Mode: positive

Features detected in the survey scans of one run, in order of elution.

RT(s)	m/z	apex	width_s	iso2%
729	186.962	3.6e1	7	-
729	291.251	2.7e1	11	-
729	423.337	2.5e1	9	-
729	101.509	9.1e0	7	-
730	380.331	4.6e1	4	-
730	454.381	2.2e1	5	-
730	247.892	6.1e0	3	-
730	440.365	4.2e1	6	-
730	396.332	3.7e1	15	-
730	379.312	3.7e1	7	-
730	128.953	2.3e1	8	-
730	277.184	1.6e1	5	-
730	159.973	1.0e1	7	-
731	113.963	4.2e1	4	-
731	379.308	3.6e1	6	-
731	679.423	2.0e1	6	-
731	358.267	1.1e1	8	-
731	178.992	8.1e0	7	-
731	357.259	4.9e1	4	-
731	440.358	3.2e1	4	-
731	100.014	1.5e1	16	-
732	380.340	3.9e1	4	-
732	113.017	2.4e1	8	-
732	305.274	7.1e0	4	-
732	402.288	1.4e1	2	-
732	680.415	1.2e1	3	-
733	454.287	2.1e1	4	-
733	350.319	1.3e1	4	-
733	415.307	1.2e1	4	-
734	114.976	9.1e0	4	-
734	114.015	9.8e0	9	-
735	156.984	1.3e1	5	-
735	433.242	1.2e1	4	-
735	137.964	9.4e0	6	-
735	149.944	7.7e0	4	-
735	327.248	1.2e1	4	-
736	522.357	2.7e1	13	-
736	507.399	1.3e1	5	-
736	335.267	2.0e1	8	-
736	128.950	1.9e1	4	-
736	125.968	1.3e1	8	-
737	140.995	2.7e1	13	-
737	125.964	1.1e1	6	-
738	182.978	4.2e1	4	-
738	101.071	1.5e1	6	-
738	128.956	2.4e1	5	-
739	241.892	2.8e1	5	-
739	188.977	6.1e0	4	-
739	158.963	5.3e1	34	-
739	454.362	8.1e0	6	-
740	522.364	2.8e1	3	-
740	115.968	3.4e1	3	-
741	393.337	7.1e0	4	-
742	130.967	1.9e1	11	-
742	111.983	1.1e1	5	-
742	201.007	8.6e0	6	-
742	679.423	2.9e1	12	-
742	142.991	1.7e1	3	-
743	349.304	1.3e1	5	-
743	137.965	1.3e1	5	-
744	522.354	4.6e1	4	-
744	223.985	1.2e1	6	-
744	380.335	7.1e0	4	-
744	184.986	4.8e1	37	-
745	159.969	1.2e1	4	-
745	410.351	8.1e0	4	-
746	143.961	4.1e1	15	-
746	113.015	2.9e1	17	-
746	679.418	2.4e1	3	-
746	130.965	1.7e1	7	-
746	102.090	1.3e1	5	-
746	114.978	1.1e1	4	-
746	517.365	1.2e1	3	-
747	112.518	3.3e1	46	-
747	115.969	2.5e1	5	-
747	117.960	1.3e1	11	-
747	101.506	1.2e1	12	-
747	111.980	1.0e1	8	-
747	260.894	6.1e0	7	-
748	113.014	2.6e1	6	-
748	258.893	1.5e1	5	-
749	149.028	1.5e1	4	-
749	100.011	1.5e1	17	-
749	142.993	1.5e1	4	-
749	101.009	8.1e0	6	-
749	102.094	1.1e1	2	-
750	241.889	2.7e1	4	-
750	679.434	1.7e1	9	-
750	523.376	9.1e0	4	-
750	157.995	8.1e0	7	-
751	149.024	2.3e1	5	-
752	156.990	1.2e1	7	-
753	112.957	1.1e1	4	-
753	303.882	1.0e1	5	-
753	101.968	7.1e0	4	-
753	101.070	1.7e1	5	-
753	100.014	1.3e1	4	-
754	165.988	1.8e1	7	-
754	128.950	1.8e1	4	-
754	143.964	4.2e1	8	-
